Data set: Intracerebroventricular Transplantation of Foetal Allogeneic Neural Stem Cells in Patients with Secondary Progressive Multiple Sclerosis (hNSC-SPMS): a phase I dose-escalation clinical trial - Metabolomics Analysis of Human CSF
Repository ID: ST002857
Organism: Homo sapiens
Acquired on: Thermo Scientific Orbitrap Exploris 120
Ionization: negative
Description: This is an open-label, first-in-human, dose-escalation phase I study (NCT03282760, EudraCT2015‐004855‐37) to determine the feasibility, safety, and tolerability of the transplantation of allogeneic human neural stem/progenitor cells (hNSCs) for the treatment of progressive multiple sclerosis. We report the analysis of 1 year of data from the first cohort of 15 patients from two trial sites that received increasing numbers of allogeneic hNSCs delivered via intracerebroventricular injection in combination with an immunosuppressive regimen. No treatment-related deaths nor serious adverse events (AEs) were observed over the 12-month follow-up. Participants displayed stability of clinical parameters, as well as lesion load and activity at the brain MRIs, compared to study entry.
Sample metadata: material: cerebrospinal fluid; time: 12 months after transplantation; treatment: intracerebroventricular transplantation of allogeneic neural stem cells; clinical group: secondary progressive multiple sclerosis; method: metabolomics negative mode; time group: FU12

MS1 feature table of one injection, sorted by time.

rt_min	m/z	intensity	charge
3.71	118.9328	1.0e6	-
3.71	511.3586	6.1e5	-
3.71	253.0755	1.8e5	-
3.71	443.2421	1.8e5	-
3.71	423.0741	1.5e5	-
3.71	236.0962	1.3e5	-
3.72	523.0621	5.3e5	1
3.72	655.0689	2.4e5	1
3.72	677.1042	2.0e5	-
3.72	747.1155	1.5e5	-
3.72	505.0511	1.4e6	1
3.72	895.1551	4.5e5	1
3.72	929.1325	3.4e5	-
3.72	826.1434	3.1e5	1
3.72	745.1177	3.0e5	-
3.72	198.9317	1.1e5	-
3.73	667.1412	1.3e6	1
3.73	655.1227	5.1e5	-
3.73	763.1475	2.2e5	1
3.73	641.1071	2.0e5	-
3.73	375.0422	1.6e5	-
3.73	222.1213	1.1e5	-
3.73	218.8520	1.0e5	-
3.73	879.0855	8.4e5	1
3.73	824.1455	5.7e5	-
3.73	762.1502	2.3e5	-
3.73	82.9542	1.8e5	-
3.73	883.0822	1.7e5	-
3.73	93.0206	1.5e5	-
3.73	581.0495	1.4e5	-
3.73	753.1028	1.2e5	-
3.73	819.1365	1.1e5	-
3.73	501.0867	9.6e4	-
3.73	894.1565	5.2e5	-
3.73	618.4844	1.3e5	-
3.74	118.9328	8.7e5	-
3.74	87.0088	5.3e5	-
3.74	859.0913	2.4e5	1
3.74	858.0932	2.2e5	-
3.74	731.1207	1.5e5	-
3.74	371.1382	1.4e5	-
3.74	140.9861	1.3e5	-
3.74	241.0740	1.3e5	-
3.74	316.0794	9.5e4	-
3.74	954.1236	9.2e4	-
3.74	367.2618	8.3e5	1
3.74	821.1163	6.1e5	1
3.74	285.0832	3.3e5	-
3.74	581.1405	2.3e5	-
3.74	166.9937	2.3e5	-
3.74	731.0669	2.0e5	1
3.74	225.0076	1.8e5	-
3.74	273.0980	8.0e4	-
3.74	177.0557	7.9e4	-
3.75	507.1216	9.0e5	-
3.75	893.1561	6.5e5	-
3.75	89.0244	6.4e5	-
3.75	803.1059	5.1e5	1
3.75	617.4822	2.1e5	-
3.75	509.1179	1.9e5	-
3.75	453.2710	1.7e5	-
3.75	207.1058	1.2e5	-
3.75	579.3576	1.2e5	-
3.75	445.2393	1.2e5	-
3.75	117.0557	1.1e5	-
3.75	261.9846	8.2e4	-
3.75	373.0452	6.9e5	1
3.75	467.2866	6.0e5	-
3.75	417.3405	5.8e5	1
3.75	393.2777	2.7e5	1
3.75	535.0984	2.5e5	1
3.75	512.3615	2.4e5	-
3.75	817.1580	1.5e5	-
3.75	411.1697	1.3e5	-
3.75	201.9575	1.2e5	-
3.75	729.1782	1.2e5	-
3.75	534.3548	1.0e5	-
3.75	781.1140	9.6e4	-
3.75	419.3284	9.1e4	-
3.75	311.1173	8.5e4	-
3.75	371.1202	7.3e4	-
3.76	645.1304	5.9e5	1
3.76	341.1740	5.7e5	-
3.76	473.3851	5.0e5	1
3.76	403.3065	5.0e5	1
3.76	510.3649	4.6e5	-
3.76	329.2882	4.5e5	-
3.76	366.2686	4.5e5	-
3.76	701.5943	4.1e5	-
3.76	425.1854	3.7e5	-
3.76	253.2173	3.3e5	-
3.76	449.2945	3.0e5	-
3.76	281.2486	2.4e5	-
3.76	850.4905	2.1e5	-
3.76	160.9375	1.8e5	-
3.76	241.2173	1.7e5	-
3.76	269.2486	1.6e5	-
3.76	163.0400	1.5e5	-
3.76	237.0984	1.4e5	-
3.76	721.0928	1.3e5	-
3.76	241.0744	1.2e5	-
3.76	300.0981	1.0e5	-
3.76	585.5289	9.5e4	-
3.76	609.1996	9.1e4	-
3.76	547.4222	8.6e4	-
3.76	143.0350	7.5e4	-
3.76	231.0874	7.5e4	-
3.76	611.3293	7.3e4	-
3.76	155.0018	1.3e6	-
3.76	128.0353	1.1e6	-
3.76	593.1224	5.8e5	1
3.76	248.0799	4.2e5	-
3.76	593.3732	4.0e5	1
3.76	685.1155	3.6e5	1
3.76	315.0578	3.1e5	-
3.76	902.5221	3.1e5	1
3.76	129.0557	2.8e5	-
3.76	508.1215	2.7e5	-
3.76	94.9806	2.7e5	-
3.76	165.0194	2.6e5	-
3.76	794.5476	2.4e5	1
3.76	607.2028	2.1e5	-
3.76	121.0296	1.9e5	-
3.76	298.0507	1.6e5	-
3.76	803.1604	1.5e5	1
3.76	215.0925	1.5e5	-
3.76	818.1587	1.4e5	1
3.76	519.1037	1.4e5	-
3.76	683.1727	1.3e5	-
3.76	953.1222	1.3e5	-
3.76	516.3912	1.2e5	-
3.76	161.1004	1.2e5	-
3.76	163.0614	1.2e5	-
3.76	465.3074	1.1e5	-
3.76	433.3354	1.0e5	-
3.76	158.8709	9.7e4	-
3.76	743.1934	9.3e4	-
3.76	521.3871	9.2e4	-
3.76	180.0336	8.5e4	-
3.76	357.0139	8.0e4	-
3.76	449.0611	8.0e4	-
3.76	802.5977	7.4e4	-
3.77	103.0401	1.1e6	-
3.77	101.0244	6.5e5	-
3.77	65.0145	5.5e5	-
3.77	804.5759	5.5e5	1
3.77	669.1749	4.8e5	1
3.77	103.0037	3.3e5	-
3.77	172.9579	2.8e5	-
3.77	876.5065	2.4e5	1
3.77	117.0193	2.3e5	-
3.77	870.6229	2.0e5	1
3.77	371.0659	1.8e5	-
3.77	871.6906	1.8e5	1
3.77	116.0353	1.7e5	-
3.77	306.1967	1.5e5	-
3.77	631.2467	1.2e5	-
3.77	729.1415	1.1e5	-
3.77	300.0435	1.1e5	-
3.77	171.0663	1.1e5	-
3.77	649.1257	1.1e5	-
3.77	179.0561	1.0e5	-
3.77	433.1026	9.9e4	-
3.77	403.2886	9.2e4	-
3.77	389.0767	9.1e4	-
3.77	535.1349	8.8e4	-
3.77	245.1031	8.2e4	-
3.77	926.6102	7.9e4	-
3.77	259.1187	7.4e4	-
3.77	451.2915	7.2e4	-
3.77	707.0945	7.1e4	-
3.77	830.5920	7.1e5	1
3.77	778.5600	4.5e5	1
3.77	820.5634	3.4e5	1
3.77	116.9724	2.2e5	-
3.77	768.5312	2.2e5	1
3.77	147.9465	2.1e5	-
3.77	179.0350	1.9e5	-
3.77	136.8632	1.9e5	-
3.77	617.2312	1.8e5	-
3.77	377.2993	1.8e5	-
3.77	869.6756	1.7e5	1
3.77	75.0088	1.7e5	-
3.77	403.3247	1.4e5	-
3.77	131.0350	1.4e5	-
3.77	536.3808	1.2e5	-
3.77	687.5784	1.2e5	-
3.77	161.9136	1.1e5	-
3.77	448.0637	1.0e5	-
3.77	174.8871	1.0e5	-
3.77	341.1089	9.9e4	-
3.77	132.9002	9.8e4	-
3.77	232.9246	9.5e4	-
3.77	900.5940	9.3e4	-
3.77	175.9329	9.3e4	-
3.77	705.0974	8.7e4	-
3.77	858.6222	8.1e4	-
3.77	874.5790	8.1e4	-
3.77	378.2939	7.8e4	-
3.77	843.6595	7.6e4	-
3.77	185.0819	6.9e4	-
3.77	519.3907	1.3e6	1
3.77	445.0847	5.9e5	1
3.77	655.1592	5.2e5	1
3.77	160.9355	3.2e5	-
3.77	223.7983	3.0e5	-
3.77	221.8005	2.8e5	-
3.77	595.1195	2.3e5	-
3.77	167.8367	2.3e5	-
3.77	671.1184	1.3e5	-
3.77	92.9280	9.8e4	-
3.77	311.0993	9.3e4	-
3.77	744.1944	9.2e4	-
3.77	524.1345	8.8e4	-
3.77	361.2595	8.7e4	-
3.78	351.2028	8.8e5	1
3.78	173.0819	2.4e5	-
3.78	169.8336	1.6e5	-
3.78	159.0663	1.5e5	-
3.78	225.7959	1.2e5	-
3.78	214.8329	1.1e5	-
3.78	653.1433	7.9e4	-
3.78	730.1427	7.7e4	-
3.78	716.1267	7.3e4	-
3.78	187.0976	2.6e5	-
3.78	145.0506	2.3e5	-
3.78	212.8347	1.5e5	-
3.78	715.1259	9.1e4	-
3.79	521.1373	1.3e6	1
3.79	132.8679	5.5e5	-
3.79	201.0255	1.3e6	1
3.79	234.9758	5.9e5	-
3.79	217.0031	4.5e5	-
3.79	187.0099	2.6e5	-
3.79	236.9713	2.5e5	-
3.79	100.9336	2.2e5	-
3.79	174.0020	1.7e5	-
3.79	171.0275	1.2e5	-
3.79	202.9874	1.0e5	-
3.80	235.9737	3.7e5	-
3.80	156.9909	3.4e5	-
3.80	223.0205	2.0e5	-
3.80	146.9660	1.7e5	-
3.80	143.0714	1.4e5	-
3.80	305.0232	1.3e5	-
3.80	403.2702	8.8e4	-
3.80	119.9470	8.3e4	-
3.80	142.9752	8.0e4	-
3.80	144.9235	7.0e4	-
3.80	196.9016	1.3e6	-
3.80	171.1027	3.6e5	-
3.80	149.0608	2.3e5	-
3.80	157.0870	2.3e5	-
3.80	272.8832	2.3e5	-
3.80	208.9346	1.1e5	-
3.80	297.2436	8.5e4	-
3.81	242.1761	1.5e5	-
3.81	185.1183	1.4e5	-
3.81	162.9312	1.2e5	-
3.81	118.9244	8.4e5	-
3.81	103.0037	7.3e5	-
3.81	180.9406	3.2e5	-
3.81	176.9492	2.6e5	-
3.81	201.8928	2.4e5	-
3.81	311.1687	1.6e5	-
3.81	360.8389	1.6e5	-
3.81	122.0724	1.3e5	-
3.81	161.9136	1.3e5	-
3.81	416.8145	1.1e5	1
3.81	279.8703	1.0e5	-
3.81	358.8434	9.3e4	-
3.81	100.9676	7.9e4	-
3.81	199.1340	7.5e4	-
3.82	96.9601	1.2e6	-
3.82	98.9720	1.1e6	-
3.82	277.8744	4.4e5	-
3.82	278.8703	4.4e5	-
3.82	238.9122	2.1e5	-
3.82	96.9763	1.8e5	-
3.82	156.9973	1.4e5	-
3.82	158.9931	1.3e5	-
3.82	213.1496	1.3e5	-
3.82	436.8205	1.2e5	-
3.82	240.9082	9.9e4	-
3.82	173.0091	8.3e4	-
3.82	516.9561	8.0e4	-
3.82	136.8917	1.4e6	-
3.82	135.8948	5.3e5	1
3.82	178.9449	4.6e5	-
3.82	354.8518	2.7e5	1
3.82	132.9002	2.6e5	-
3.82	236.9159	2.5e5	-
3.82	338.7953	2.1e5	-
3.82	339.7963	1.4e5	-
3.82	290.9033	1.3e5	-
3.82	223.0823	1.1e5	-
3.82	316.8900	1.1e5	-
3.82	575.1037	1.0e5	-
3.82	133.0143	9.7e4	-
3.82	143.1078	9.3e4	-
3.82	372.8622	8.3e4	-
3.82	318.8847	8.1e4	-
3.82	292.8996	8.0e4	-
3.82	257.1758	6.1e5	1
3.82	157.1234	4.5e5	1
3.82	352.8562	2.2e5	1
3.82	337.7965	1.8e5	-
3.82	334.7975	1.7e5	1
3.82	325.1844	8.7e4	-
3.82	258.9178	8.5e4	-
3.82	204.9040	6.9e4	-
3.83	340.7960	2.6e5	1
3.83	88.9880	2.4e5	-
3.83	159.8939	2.1e5	-
3.83	156.8949	1.9e5	-
3.83	164.8955	1.4e5	-
3.83	255.1967	6.9e4	-
3.83	171.1391	3.7e5	1
3.83	240.8708	3.4e5	-
3.83	162.8935	3.1e5	-
3.83	234.8722	2.3e5	-
3.83	237.8712	2.2e5	1
3.83	160.8927	2.1e5	-
3.83	236.8705	1.4e5	-
3.83	161.8941	1.3e5	-
3.84	238.8701	2.5e5	-
3.84	242.8727	1.5e5	-
3.84	158.8931	1.1e5	-
3.84	271.2279	9.5e4	-
3.84	269.2122	1.8e5	-
3.84	205.8672	7.8e4	-
3.84	203.8689	7.4e4	-
3.85	185.1547	1.3e5	-
3.85	114.9362	5.7e5	-
3.85	132.9294	1.9e5	-
3.85	176.8953	1.1e5	-
3.85	339.0028	1.1e5	-
3.86	130.9312	4.6e5	-
3.86	199.1703	2.0e5	-
3.87	272.8832	6.3e5	-
3.87	94.9806	4.1e5	-
3.87	118.9269	2.7e5	-
3.87	149.0096	2.5e5	-
3.87	273.8831	1.2e5	-
3.87	204.9705	9.2e4	-
3.87	116.9343	2.2e5	-
3.87	365.2673	7.0e4	-
3.88	329.2698	2.0e5	1
3.88	196.9100	8.5e4	-
3.88	383.1895	6.6e5	1
3.89	379.2521	1.2e5	1
3.89	302.9167	7.9e4	-
3.89	135.8948	2.8e5	-
3.89	96.9697	2.6e5	-
3.89	225.1860	1.3e5	-
3.89	213.1860	1.1e5	-
3.90	114.9363	4.6e5	-
3.91	195.9058	7.9e5	-
3.91	220.9136	1.5e5	-
3.91	93.0207	1.2e5	-
3.91	192.9114	2.8e5	-
3.92	196.9044	7.8e4	-
3.93	227.2017	2.5e5	1
3.94	174.8872	8.8e4	-
3.95	161.1004	1.4e5	-
3.95	78.9591	9.1e4	-
3.96	236.8779	7.9e4	-
3.97	96.9697	3.4e5	-
3.97	196.8949	9.2e4	-
3.98	191.0198	4.5e5	1
3.98	236.8874	7.0e4	-
3.99	96.9601	3.7e5	-
3.99	264.9520	1.0e5	-
4.01	294.8311	4.3e5	1
4.02	256.8463	3.7e5	-
4.02	217.8539	2.1e5	1
4.02	214.8593	1.0e5	-
4.02	216.8538	9.3e5	-
4.02	156.9211	1.4e5	-
4.03	167.0377	1.5e5	-
4.04	272.8203	7.9e4	-
4.04	257.8465	8.5e4	-
4.13	93.0207	1.2e5	-
4.14	314.0824	8.3e4	-
4.16	182.9887	7.1e4	-
4.17	270.9425	1.2e5	-
4.17	176.9837	8.1e4	-
4.17	310.9350	7.9e4	-
4.17	246.9812	2.0e5	-
4.17	181.0095	1.8e5	-
4.17	100.9857	1.0e5	-
4.17	352.9454	1.0e5	-
4.18	204.9706	2.3e5	-
4.18	116.9725	2.0e5	-
4.18	162.9601	7.6e4	-
4.18	142.0203	1.5e5	1
4.18	286.9738	1.3e5	-
4.19	156.9909	1.0e5	-
4.21	106.0411	1.3e5	-
4.21	93.0207	1.1e5	-
